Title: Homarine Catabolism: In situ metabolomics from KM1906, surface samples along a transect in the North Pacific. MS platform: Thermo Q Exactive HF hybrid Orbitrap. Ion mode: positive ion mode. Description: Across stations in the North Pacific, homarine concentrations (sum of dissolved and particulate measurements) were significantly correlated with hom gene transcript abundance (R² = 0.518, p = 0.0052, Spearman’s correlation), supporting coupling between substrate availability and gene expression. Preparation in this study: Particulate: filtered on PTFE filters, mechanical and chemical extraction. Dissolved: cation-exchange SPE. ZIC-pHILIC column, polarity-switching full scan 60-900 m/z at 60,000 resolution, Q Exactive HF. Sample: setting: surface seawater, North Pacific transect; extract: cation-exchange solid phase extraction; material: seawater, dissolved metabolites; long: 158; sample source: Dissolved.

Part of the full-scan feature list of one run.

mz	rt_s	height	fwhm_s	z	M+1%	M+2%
398.913	987	2.4e4	29	-	-	-
440.907	987	2.1e4	22	-	-	-
227.271	987	1.8e4	59	-	-	-
124.041	988	2.5e4	16	-	-	-
128.082	988	1.6e4	37	-	-	-
522.873	990	1.8e4	16	-	-	-
304.900	991	3.3e4	119	-	-	-
422.870	992	4.9e4	178	-	-	-
107.967	992	2.1e4	48	-	-	-
582.839	992	1.8e4	120	-	-	-
109.077	992	1.5e4	62	-	-	-
447.347	993	1.9e4	10	-	-	-
596.879	993	1.5e4	16	-	-	-
171.102	994	1.8e4	96	-	-	-
206.140	994	1.6e4	38	-	-	-
178.123	995	1.8e4	26	-	-	-
250.892	996	1.5e4	37	-	-	-
94.046	998	1.8e4	13	-	-	-
506.853	998	1.7e4	153	-	-	-
203.934	998	1.6e4	47	-	-	-
135.067	998	1.5e4	49	-	-	-
480.861	999	1.5e4	10	-	-	-
60.058	1000	2.0e4	19	-	-	-
227.275	1001	1.9e4	15	-	-	-
186.149	1001	1.5e4	54	-	-	-
266.955	1002	5.8e4	12	-	-	-
173.081	1002	1.5e4	20	-	-	-
600.850	1002	1.5e4	27	-	-	-
195.122	1003	1.6e4	65	-	-	-
232.114	1003	1.5e4	64	-	-	-
170.154	1004	1.7e4	9	-	-	-
288.937	1005	2.1e4	15	-	-	-
228.105	1006	1.7e4	82	-	-	-
274.937	1006	1.7e4	19	-	-	-
390.965	1007	2.5e4	67	-	-	-
151.112	1007	2.3e4	42	-	-	-
268.971	1007	2.1e4	14	-	-	-
308.886	1007	1.7e4	7	-	-	-
393.958	1007	1.5e4	12	-	-	-
383.877	1007	1.5e4	21	-	-	-
